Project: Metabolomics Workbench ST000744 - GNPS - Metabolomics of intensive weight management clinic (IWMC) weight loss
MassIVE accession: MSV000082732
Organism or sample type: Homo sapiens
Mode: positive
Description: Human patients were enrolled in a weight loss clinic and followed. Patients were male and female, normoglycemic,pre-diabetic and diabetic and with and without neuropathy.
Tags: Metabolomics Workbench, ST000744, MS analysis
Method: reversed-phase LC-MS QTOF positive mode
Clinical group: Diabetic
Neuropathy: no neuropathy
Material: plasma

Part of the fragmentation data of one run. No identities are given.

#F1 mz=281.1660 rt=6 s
| m/z | rel. int. |
|---|---|
| 121.031 | 3 |
| 122.032 | 3 |
| 123.033 | 3 |
| 149.023 | 49 |
| 150.027 | 71 |
| 151.028 | 100 |
| 205.083 | 4 |
| 206.089 | 8 |
| 207.091 | 16 |
| 281.166 | 26 |

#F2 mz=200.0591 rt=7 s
| m/z | rel. int. |
|---|---|
| 54.987 | 6 |
| 56.965 | 1 |
| 71.951 | 3 |
| 98.973 | 100 |
| 116.982 | 2 |
| 139.998 | 24 |
| 158.006 | 1 |
| 158.990 | 6 |
| 159.028 | 16 |
| 200.056 | 4 |

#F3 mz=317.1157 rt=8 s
| m/z | rel. int. |
|---|---|
| 98.976 | 6 |
| 128.950 | 3 |
| 196.914 | 4 |
| 212.967 | 3 |
| 256.965 | 35 |
| 257.966 | 3 |
| 274.983 | 3 |
| 282.205 | 3 |
| 300.213 | 3 |
| 317.114 | 100 |

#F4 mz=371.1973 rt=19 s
| m/z | rel. int. |
|---|---|
| 59.061 | 100 |
| 111.042 | 8 |
| 129.050 | 23 |
| 147.060 | 7 |
| 166.947 | 6 |
| 241.174 | 7 |
| 259.182 | 5 |
| 268.253 | 7 |
| 268.968 | 25 |
| 354.357 | 11 |

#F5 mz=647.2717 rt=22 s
| m/z | rel. int. |
|---|---|
| 299.093 | 20 |
| 315.124 | 83 |
| 331.118 | 24 |
| 347.149 | 30 |
| 425.120 | 21 |
| 443.130 | 20 |
| 529.189 | 26 |
| 615.224 | 100 |
| 629.205 | 92 |
| 630.202 | 26 |

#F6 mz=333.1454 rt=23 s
| m/z | rel. int. |
|---|---|
| 136.940 | 100 |
| 234.917 | 63 |
| 235.921 | 1 |

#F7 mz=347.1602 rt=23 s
| m/z | rel. int. |
|---|---|
| 112.896 | 32 |
| 114.894 | 55 |
| 116.890 | 11 |
| 136.939 | 11 |
| 166.950 | 100 |
| 248.779 | 17 |
| 248.953 | 12 |
| 270.829 | 30 |
| 272.824 | 24 |
| 315.135 | 19 |

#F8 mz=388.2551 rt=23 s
| m/z | rel. int. |
|---|---|
| 109.915 | 17 |
| 112.895 | 21 |
| 114.894 | 22 |
| 191.981 | 18 |
| 208.012 | 100 |
| 289.900 | 16 |
| 290.012 | 33 |
| 290.794 | 15 |
| 306.909 | 16 |
| 388.250 | 42 |

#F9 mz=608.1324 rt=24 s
| m/z | rel. int. |
|---|---|
| 112.895 | 38 |
| 114.892 | 30 |
| 136.939 | 38 |
| 234.919 | 26 |
| 270.832 | 24 |
| 292.874 | 74 |
| 294.873 | 28 |
| 316.920 | 44 |
| 332.893 | 31 |
| 608.136 | 100 |

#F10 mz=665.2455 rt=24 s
| m/z | rel. int. |
|---|---|
| 136.939 | 17 |
| 234.915 | 14 |
| 292.874 | 22 |
| 294.874 | 13 |
| 308.851 | 12 |
| 315.133 | 16 |
| 316.919 | 20 |
| 529.206 | 13 |
| 566.764 | 15 |
| 665.247 | 100 |

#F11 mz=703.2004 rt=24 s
| m/z | rel. int. |
|---|---|
| 136.939 | 14 |
| 234.916 | 13 |
| 292.875 | 20 |
| 310.849 | 13 |
| 316.920 | 12 |
| 332.893 | 14 |
| 499.107 | 17 |
| 604.779 | 21 |
| 643.192 | 11 |
| 703.201 | 100 |

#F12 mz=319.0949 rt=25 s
| m/z | rel. int. |
|---|---|
| 136.940 | 60 |
| 138.938 | 100 |
| 218.943 | 28 |
| 220.902 | 3 |
| 220.941 | 51 |
| 234.918 | 4 |
| 236.915 | 31 |
| 258.978 | 3 |
| 274.910 | 2 |
| 319.098 | 58 |
